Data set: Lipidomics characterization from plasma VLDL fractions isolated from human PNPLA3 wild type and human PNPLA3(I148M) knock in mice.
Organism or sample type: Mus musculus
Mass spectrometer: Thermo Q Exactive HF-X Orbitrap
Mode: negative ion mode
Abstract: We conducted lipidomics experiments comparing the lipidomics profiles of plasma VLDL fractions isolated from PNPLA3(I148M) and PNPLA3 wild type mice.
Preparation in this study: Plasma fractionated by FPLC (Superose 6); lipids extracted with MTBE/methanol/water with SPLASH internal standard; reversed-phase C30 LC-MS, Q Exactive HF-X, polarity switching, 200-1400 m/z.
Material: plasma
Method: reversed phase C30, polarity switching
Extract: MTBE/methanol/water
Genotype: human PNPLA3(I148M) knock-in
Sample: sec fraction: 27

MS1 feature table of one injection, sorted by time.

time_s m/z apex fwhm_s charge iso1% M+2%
1370 365.1350 1.3e5 20 - - -
1370 355.1242 1.2e5 9 - - -
1370 240.9288 1.2e5 8 - - -
1370 323.0363 1.2e5 19 - - -
1370 512.8793 1.2e5 5 - - -
1370 1029.8737 1.2e5 13 - - -
1370 304.1265 1.2e5 20 - - -
1370 307.1093 1.2e5 20 - - -
1370 735.7247 1.1e5 9 - - -
1370 733.7451 1.1e5 6 - - -
1370 384.1144 1.0e5 7 - - -
1370 246.1210 1.0e5 16 - - -
1370 622.6235 9.9e4 10 - - -
1370 389.9318 9.3e4 5 - - -
1370 253.9563 8.9e4 4 - - -
1371 726.6457 3.0e5 12 - - -
1371 709.6473 2.9e5 10 1 41 -
1371 523.5100 2.7e5 11 - - -
1371 212.9875 2.6e5 9 - - -
1371 343.9258 2.2e5 6 - - -
1371 489.9302 2.0e5 9 - - -
1371 651.6311 1.7e5 10 - - -
1371 332.9225 1.6e5 5 - - -
1371 707.6934 1.5e5 16 - - -
1371 595.5683 1.4e5 11 - - -
1371 705.7142 1.2e5 11 - - -
1371 396.8912 1.2e5 9 - - -
1371 403.1588 1.2e5 12 - - -
1371 294.0977 1.2e5 6 - - -
1371 646.8574 9.9e4 9 - - -
1372 495.4790 2.9e5 17 1 29 -
1372 425.4005 2.6e5 11 - - -
1372 551.5418 2.5e5 10 - - -
1372 411.3850 2.3e5 15 - - -
1372 663.6672 2.0e5 10 - - -
1372 677.6832 1.9e5 13 - - -
1372 557.9179 1.6e5 6 - - -
1372 383.3535 1.4e5 22 - - -
1372 364.8779 1.2e5 5 - - -
1372 719.7296 1.1e5 11 - - -
1372 329.0716 1.0e5 9 - - -
1372 255.1100 9.8e4 12 - - -
1372 509.4945 3.4e5 12 - - -
1372 702.5885 1.7e5 15 - - -
1372 521.9146 1.6e5 27 - - -
1372 361.1489 1.4e5 9 - - -
1372 249.1497 1.4e5 44 - - -
1372 248.8294 1.3e5 65 - - -
1372 748.6196 1.0e5 10 - - -
1373 541.4831 2.6e5 28 - - -
1373 557.8344 1.4e5 8 - - -
1373 736.5859 1.4e5 71 - - -
1373 556.8712 1.2e5 20 - - -
1373 341.1586 8.7e4 6 - - -
1373 247.7949 8.4e4 9 - - -
1374 668.6269 1.3e5 7 - - -
1374 300.9763 9.8e4 11 - - -
1374 237.0877 8.7e4 20 - - -
1375 457.3890 2.0e5 20 - - -
1375 492.8561 9.0e4 10 - - -
1376 249.1167 1.2e5 38 - - -
1376 426.9852 1.0e5 7 - - -
1376 807.7801 7.9e4 13 - - -
1377 793.6300 1.2e5 5 - - -
1377 625.5769 1.0e5 29 - - -
1377 752.7218 8.9e4 11 - - -
1377 544.9668 7.9e4 8 - - -
1378 428.9639 1.9e5 9 - - -
1378 236.9298 1.0e5 55 - - -
1378 456.8982 8.8e4 9 - - -
1379 543.0275 2.5e5 9 - - -
1379 262.0752 2.1e5 12 - - -
1379 723.6869 1.9e5 37 - - -
1379 542.4864 1.2e5 22 - - -
1379 653.6085 7.9e4 4 - - -
1380 346.8721 1.7e5 6 - - -
1380 230.0415 9.3e4 11 - - -
1380 485.4203 2.6e5 111 - - -
1380 229.0498 1.2e5 15 - - -
1380 315.1424 9.0e4 34 - - -
1381 514.9216 1.2e5 32 - - -
1381 276.1036 1.1e5 20 - - -
1381 253.0892 1.1e5 13 - - -
1381 317.9657 9.5e4 7 - - -
1381 219.0983 8.1e4 7 - - -
1381 239.1292 8.1e4 18 - - -
1382 500.4392 2.8e5 143 - - -
1382 513.4515 2.6e5 59 - - -
1382 262.1237 1.1e5 42 - - -
1382 243.1027 9.9e4 13 - - -
1382 341.1081 9.1e4 6 - - -
1382 267.0104 8.0e4 12 - - -
1383 702.5880 1.4e5 15 - - -
1383 597.5456 1.3e5 35 - - -
1383 466.9445 1.1e5 13 - - -
1383 724.6900 1.1e5 60 - - -
1383 393.1305 9.9e4 7 - - -
1383 440.4193 9.1e4 10 - - -
1383 299.1483 8.7e4 6 - - -
1383 279.1211 8.6e4 6 - - -
1383 265.1476 7.7e4 11 - - -
1384 325.1846 2.1e5 16 - - -
1384 224.8407 2.0e5 8 - - -
1384 696.6587 1.2e5 54 - - -
1384 269.1401 1.1e5 24 - - -
1384 456.8976 1.1e5 5 - - -
1384 567.5369 8.3e4 8 - - -
1384 301.5244 8.2e4 9 - - -
1384 346.9970 7.6e4 6 - - -
1384 259.1051 7.3e4 6 - - -
1384 457.1665 6.9e4 7 - - -
1385 772.9587 2.1e5 17 - - -
1385 314.1089 1.4e5 12 - - -
1385 250.1596 9.9e4 37 - - -
1385 361.1487 9.8e4 7 - - -
1385 727.6009 8.7e4 12 - - -
1385 375.1644 8.6e4 6 - - -
1385 221.1542 8.2e4 14 - - -
1386 400.1091 1.3e5 13 - - -
1386 257.9395 1.3e5 70 - - -
1386 472.9363 1.3e5 28 - - -
1386 294.1794 1.2e5 36 - - -
1386 492.8564 1.1e5 4 - - -
1386 290.1107 8.5e4 10 - - -
1387 690.9554 2.1e5 49 - - -
1387 514.4550 1.1e5 18 - - -
1387 496.4825 7.3e4 19 - - -
1388 300.9759 1.2e5 11 - - -
1388 458.8949 1.0e5 14 - - -
1388 249.1201 8.9e4 15 - - -
1389 426.9855 9.7e4 4 - - -
1389 522.9108 8.8e4 20 - - -
1389 248.9370 1.9e5 8 - - -
1389 200.9191 8.9e4 23 - - -
1389 644.9607 7.6e4 10 - - -
1390 426.9513 1.1e5 26 - - -
1390 248.7300 1.1e5 14 - - -
1390 468.4508 1.1e5 10 - - -
1390 378.9189 1.0e5 9 - - -
1390 494.9707 9.5e4 12 - - -
1390 317.9656 9.3e4 9 - - -
1390 301.5250 7.8e4 8 - - -
1391 229.0505 1.4e5 10 - - -
1391 249.0229 1.1e5 8 - - -
1391 779.7493 1.1e5 46 - - -
1391 572.8877 9.5e4 11 - - -
1391 586.9034 7.9e4 20 - - -
1393 219.0983 8.0e4 4 - - -
1394 331.1132 8.9e4 6 - - -
1395 798.6072 1.3e5 16 - - -
1395 304.1265 8.9e4 6 - - -
1396 202.9178 8.8e4 7 - - -
1396 763.6046 8.1e4 6 - - -
1396 793.6295 7.1e4 9 - - -
1397 586.8381 1.1e5 39 - - -
1397 225.8969 9.7e4 18 - - -
1397 544.9668 9.6e4 8 - - -
1397 653.6097 8.2e4 7 - - -
1397 565.5574 7.5e4 5 - - -
1397 258.9164 7.9e4 6 - - -
1398 529.4715 8.3e4 8 - - -
1398 399.1502 8.0e4 11 - - -
1399 249.0021 2.9e5 5 - - -
1399 807.7812 7.5e4 11 - - -
1400 314.1089 1.2e5 51 - - -
1400 542.4860 1.0e5 10 - - -
1400 385.9394 9.9e4 21 - - -
1400 539.5055 8.7e4 8 - - -
1401 486.4235 9.5e4 33 - - -
1401 267.0105 8.5e4 10 - - -
1402 325.0344 8.9e4 8 - - -
1403 249.0065 3.4e5 5 - - -
1403 466.9446 8.1e4 18 - - -
1404 224.8424 1.6e5 9 - - -
1404 594.9636 1.0e5 105 - - -
1404 514.4549 1.0e5 11 - - -
1404 243.1027 8.4e4 4 - - -
1405 584.9065 9.4e4 7 - - -
1405 556.8715 7.8e4 12 - - -
1406 200.9190 9.0e4 22 - - -
1406 565.5573 8.8e4 6 - - -
1407 248.9413 3.2e5 15 - - -
1407 262.0751 2.5e5 15 - - -
1407 498.7849 2.1e5 13 - - -
1407 348.8700 2.0e5 28 - - -
1407 236.9298 1.5e5 33 - - -
1407 221.1544 8.6e4 9 - - -
1407 649.6506 8.1e4 14 - - -
1407 458.8951 8.1e4 22 - - -
1407 727.6502 7.8e4 11 - - -
1407 494.9709 7.5e4 5 - - -
1407 327.0926 7.3e4 9 - - -
1408 429.1357 8.8e4 4 - - -
1408 467.9481 7.8e4 10 - - -
1408 286.1160 7.0e4 15 - - -
1409 814.6019 2.0e5 17 - - -
1409 557.8342 1.6e5 19 - - -
1409 620.8648 1.0e5 32 - - -
1409 439.8891 9.5e4 21 - - -
1409 334.9975 7.6e4 11 - - -
1410 315.1427 9.3e4 6 - - -
1410 454.4356 9.1e4 8 - - -
1410 282.0874 8.4e4 4 - - -
1411 378.9187 1.0e5 55 - - -
1411 250.9644 8.8e4 22 - - -
1411 383.3533 8.5e4 15 - - -
1411 426.9854 7.8e4 4 - - -
1412 231.0485 9.3e4 40 - - -
1412 529.4726 7.3e4 9 - - -
1413 570.8903 1.3e5 22 - - -
1413 250.1600 9.6e4 8 - - -
1413 323.0361 8.8e4 15 - - -
1413 840.9470 8.6e4 13 - - -
1413 394.9760 7.5e4 5 - - -
1413 342.0536 7.2e4 8 - - -
1414 294.1793 1.2e5 11 - - -
1414 510.8821 1.1e5 15 - - -
1414 269.1399 1.0e5 10 - - -
1414 578.8698 1.0e5 14 - - -
1414 763.6055 7.6e4 11 - - -
1415 511.4739 1.2e5 9 - - -
1415 793.6299 9.6e4 8 - - -
1416 249.0047 3.3e5 18 - - -
1416 384.0837 1.1e5 21 - - -
1416 264.9344 1.1e5 18 - - -
1416 572.8877 1.0e5 27 - - -
1417 243.0603 1.1e5 48 - - -
1417 586.9036 1.1e5 9 - - -
1417 344.0908 9.7e4 11 - - -
1417 439.8886 8.4e4 7 - - -
1417 863.8437 7.8e4 7 - - -
1418 346.8724 2.6e5 10 - - -
1418 225.8970 1.0e5 19 - - -
1418 508.8941 7.7e4 8 - - -
1420 426.9513 1.1e5 4 - - -
1420 456.8983 1.0e5 7 - - -
1420 427.1566 9.0e4 14 - - -
1420 440.4189 8.0e4 18 - - -
1420 341.1082 7.9e4 13 - - -
1420 521.9149 7.4e4 17 - - -
1421 557.8343 1.6e5 7 - - -
1421 838.9484 1.2e5 54 - - -
1421 262.1236 1.1e5 38 - - -
1421 500.9070 1.0e5 19 - - -
1421 578.8693 8.4e4 7 - - -
1421 584.9053 7.2e4 7 - - -
1421 542.4861 1.0e5 19 - - -
1421 375.1641 9.8e4 13 - - -
1421 514.4544 9.6e4 8 - - -
1421 394.9765 8.4e4 6 - - -
1421 246.1211 8.3e4 10 - - -
1421 301.5269 8.0e4 11 - - -
1422 304.1267 1.0e5 17 - - -
1422 736.5863 9.9e4 31 - - -
1422 421.9426 9.0e4 7 - - -
1422 237.0876 8.6e4 8 - - -
1423 248.7299 1.2e5 33 - - -
1423 539.5049 8.4e4 10 - - -
1423 276.1037 7.5e4 29 - - -
1424 286.1161 9.4e4 18 - - -
1424 331.1129 8.1e4 15 - - -
1424 361.1482 7.2e4 12 - - -
1425 250.1599 8.9e4 6 - - -
1425 301.5237 8.0e4 4 - - -
1426 334.9974 1.1e5 17 - - -
1426 579.5730 8.3e4 10 - - -
1426 467.9482 7.5e4 10 - - -
1426 290.1108 7.0e4 11 - - -
1427 620.8644 1.2e5 6 - - -
1427 384.0837 9.1e4 10 - - -
1427 713.6204 8.3e4 7 - - -
1428 797.6036 2.3e5 62 - - -
1428 414.1247 1.1e5 7 - - -
1428 247.0941 1.0e5 61 - - -
1428 262.9895 9.5e4 11 - - -
1428 570.5177 7.7e4 6 - - -
1428 249.0016 2.6e5 8 - - -
1428 454.4354 9.1e4 6 - - -
1429 224.8434 1.6e5 20 - - -
1430 213.0991 1.2e5 35 - - -
1430 315.1425 9.8e4 7 - - -
1430 756.9461 9.4e4 47 - - -
1430 586.8373 8.6e4 14 - - -
1430 510.8827 8.5e4 6 - - -
1430 508.8939 7.7e4 11 - - -
1430 323.0362 7.7e4 5 - - -
1431 313.0467 1.2e5 24 - - -
1431 544.9672 1.2e5 20 - - -
1431 200.9191 1.1e5 15 - - -
1431 557.5031 8.8e4 6 - - -
1432 719.5874 1.3e5 8 - - -
1432 507.8767 7.2e4 5 - - -
1433 230.0414 1.2e5 71 - - -
1433 586.9036 9.3e4 11 - - -
1433 466.9451 7.7e4 8 - - -
1434 267.0104 9.7e4 7 - - -
1434 400.1088 8.6e4 6 - - -
1434 556.8713 8.1e4 23 - - -
1434 255.1097 7.6e4 13 - - -
1435 248.8301 1.1e5 34 - - -
1435 225.8970 1.1e5 14 - - -
1435 597.5457 1.4e5 14 - - -
1435 294.1794 1.3e5 48 - - -
1435 346.8722 1.3e5 9 - - -
1435 269.1400 1.0e5 24 - - -
1435 620.8650 9.9e4 10 - - -
1435 402.9850 9.7e4 5 - - -
1435 375.1646 8.6e4 8 - - -
1436 257.1256 9.4e4 52 - - -
1436 440.4192 9.0e4 11 - - -
1436 250.9643 8.2e4 11 - - -
1437 702.5882 9.6e4 50 - - -
1438 737.5817 8.3e4 9 - - -
1438 606.8489 8.0e4 22 - - -
1439 248.9446 3.0e5 9 - - -
1439 246.1211 1.2e5 10 - - -
1439 713.6214 1.0e5 15 - - -
1440 514.4546 1.0e5 14 - - -
1440 300.9758 7.9e4 9 - - -
1440 250.1596 7.3e4 12 - - -
1440 301.5253 7.2e4 12 - - -
1441 696.6587 1.3e5 64 - - -
1441 237.0876 1.0e5 12 - - -
1441 249.1194 9.9e4 40 - - -
1441 458.8944 9.4e4 8 - - -
1441 544.9668 8.8e4 10 - - -
1442 243.0602 1.1e5 15 - - -
1442 486.4244 1.0e5 10 - - -
1442 724.8737 8.6e4 11 - - -
1442 346.8720 1.8e5 5 - - -
1442 348.8698 1.2e5 10 - - -
1442 710.6497 1.1e5 5 - - -
1442 656.9480 1.1e5 4 - - -
1442 565.5568 9.3e4 33 - - -
1442 221.1542 7.5e4 25 - - -
1443 367.9071 1.0e5 12 - - -
1443 719.5873 7.9e4 26 - - -
1445 247.0940 1.0e5 28 - - -
1445 236.1056 1.0e5 33 - - -
1445 506.8719 9.4e4 10 - - -
1445 522.9103 8.8e4 9 - - -
1446 466.9445 8.3e4 25 - - -
1446 588.8351 7.6e4 20 - - -
1447 264.9343 1.1e5 17 - - -
1447 514.9215 9.7e4 37 - - -
1447 250.9644 9.1e4 9 - - -
1447 244.1067 8.9e4 16 - - -
1447 352.8541 8.0e4 7 - - -
1447 584.9068 8.0e4 9 - - -
1449 362.8762 8.7e4 5 - - -
1449 525.4716 8.4e4 10 - - -
1449 371.1685 7.1e4 10 - - -
1449 403.0930 2.0e5 72 - - -
1450 246.1211 8.0e4 6 - - -
1450 208.0726 7.7e4 13 - - -
1451 385.9393 1.4e5 32 - - -
1451 331.1127 1.1e5 12 - - -
1451 486.4236 8.4e4 4 - - -
1451 427.1561 8.3e4 10 - - -
1452 920.9522 8.2e4 10 - - -
1453 249.1172 1.1e5 10 - - -
1454 456.8980 1.0e5 13 - - -
1454 249.2137 1.0e5 5 - - -
1454 358.0865 9.1e4 4 - - -
1454 202.9178 9.1e4 18 - - -
1455 248.9423 3.2e5 20 - - -
1455 236.9298 1.2e5 36 - - -
1455 606.8483 1.1e5 13 - - -
1455 390.8715 7.8e4 7 - - -
1456 542.4863 1.2e5 15 - - -
1456 317.9655 1.2e5 52 - - -
1456 243.0603 8.9e4 9 - - -
1456 278.1109 1.4e5 36 - - -
1456 314.1089 1.2e5 18 - - -
1456 724.6903 1.2e5 31 - - -
1456 584.9062 1.0e5 11 - - -
1456 294.9536 9.8e4 10 - - -
1456 344.0909 9.7e4 35 - - -
1456 467.9480 9.2e4 6 - - -
1456 253.0890 8.9e4 9 - - -
1456 200.9190 7.8e4 16 - - -
1456 763.6049 7.3e4 5 - - -
1457 286.1161 9.1e4 16 - - -
1457 570.8897 9.0e4 7 - - -
1457 756.9454 8.9e4 6 - - -
1457 262.9895 8.6e4 16 - - -
1457 621.6189 7.9e4 10 - - -
1457 375.1641 7.2e4 9 - - -
1458 225.8970 8.6e4 24 - - -
1458 221.1542 7.7e4 19 - - -
1458 457.1670 6.9e4 8 - - -
1459 472.9361 1.1e5 31 - - -
1460 386.1299 1.3e5 45 - - -
1460 394.9760 8.7e4 12 - - -
1460 544.9666 8.4e4 16 - - -
1461 248.8299 1.2e5 17 - - -
1461 249.1495 9.3e4 7 - - -
1461 427.1565 9.2e4 4 - - -
1461 507.8769 8.5e4 7 - - -
1462 385.9394 9.8e4 10 - - -
